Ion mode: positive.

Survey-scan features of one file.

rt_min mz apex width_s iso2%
16.45 420.223 1.2e6 9 -
16.45 173.030 4.2e5 13 -
16.45 197.992 2.8e5 110 -
16.45 258.886 2.8e5 63 -
16.45 215.981 1.8e5 35 -
16.50 438.218 7.3e5 158 -
16.50 227.125 6.3e5 13 -
16.50 397.191 5.5e5 148 -
16.50 214.180 3.7e5 16 -
16.50 201.983 2.6e5 19 -
16.50 432.851 2.5e5 54 -
16.50 186.058 2.5e5 186 -
16.50 264.004 1.9e5 47 -
16.50 235.014 1.9e5 28 -
16.55 205.143 1.0e6 16 -
16.55 222.170 7.2e5 13 -
16.55 227.164 7.0e5 28 -
16.55 304.932 6.6e5 211 -
16.55 314.916 6.1e5 91 -
16.55 237.938 5.2e5 79 -
16.55 196.017 4.8e5 35 -
16.55 205.143 3.4e5 16 -
16.55 139.988 2.8e5 117 -
16.55 280.983 2.0e5 63 -
16.60 288.955 7.4e5 19 -
16.60 304.892 6.5e5 54 -
16.60 327.057 5.3e5 28 -
16.60 200.996 4.7e5 16 -
16.60 306.892 3.9e5 76 -
16.60 232.154 2.4e5 13 -
16.60 275.970 2.3e5 139 -
16.60 331.209 2.2e5 54 -
16.60 209.661 1.6e5 57 -
16.66 201.976 4.7e5 28 -
16.66 158.003 4.3e5 38 -
16.66 113.992 4.1e5 16 -
16.66 264.933 4.1e5 54 -
16.66 301.988 4.1e5 13 -
16.71 204.967 9.1e5 35 -
16.71 309.937 5.9e5 72 -
16.71 223.988 5.1e5 38 -
16.71 237.185 5.1e5 9 -
16.71 215.128 4.6e5 22 -
16.71 225.996 3.5e5 41 -
16.71 393.220 3.4e5 117 -
16.71 237.940 3.4e5 91 -
16.71 239.225 1.9e5 19 -
16.76 172.977 4.9e5 35 -
16.76 284.911 4.8e5 91 -
16.76 154.990 4.7e5 101 -
16.76 217.998 3.6e5 32 -
16.76 171.993 2.4e5 69 -
16.76 183.988 2.4e5 91 -
16.76 241.884 2.0e5 41 -
16.81 282.910 1.2e6 38 -
16.81 154.990 5.0e5 44 -
16.81 184.961 3.8e5 32 -
16.81 382.869 3.8e5 50 -
16.81 295.976 3.3e5 57 -
16.81 255.232 3.1e5 214 -
16.81 186.957 2.8e5 22 -
16.81 259.152 2.3e5 104 -
16.81 257.928 1.8e5 72 -
16.81 128.951 1.5e5 28 -
16.87 314.269 1.2e6 13 -
16.87 172.977 3.5e5 35 -
16.87 201.983 2.4e5 16 -
16.87 275.889 2.2e5 25 -
16.87 181.978 1.9e5 54 -
16.92 234.943 5.2e5 35 -
16.92 200.995 4.5e5 35 -
16.92 191.164 3.9e5 28 -
16.92 181.014 2.2e5 35 -
16.92 156.991 2.2e5 38 -
16.92 261.110 2.2e5 22 -
16.97 239.128 4.3e5 25 -
16.97 203.971 3.1e5 126 -
16.97 217.998 2.4e5 28 -
16.97 141.983 2.0e5 41 -
17.02 158.961 6.0e5 66 -
17.02 528.133 5.7e5 19 -
17.02 286.881 5.5e5 104 -
17.02 224.186 4.4e5 69 -
17.02 189.980 4.3e5 57 -
17.02 329.930 3.6e5 13 -
17.02 251.185 3.3e5 98 -
17.02 230.982 3.2e5 25 -
17.02 267.247 2.9e5 135 -
17.02 224.012 2.7e5 22 -
17.02 237.942 2.3e5 16 -
17.02 241.002 2.0e5 60 -
17.08 217.003 6.9e5 66 -
17.08 229.141 5.3e5 44 -
17.08 228.983 3.5e5 129 -
17.08 271.964 3.4e5 63 -
17.08 203.971 2.1e5 16 -
17.13 145.437 1.3e6 19 -
17.13 185.008 6.6e5 25 -
17.13 327.948 4.9e5 164 -
17.13 370.957 2.3e5 25 -
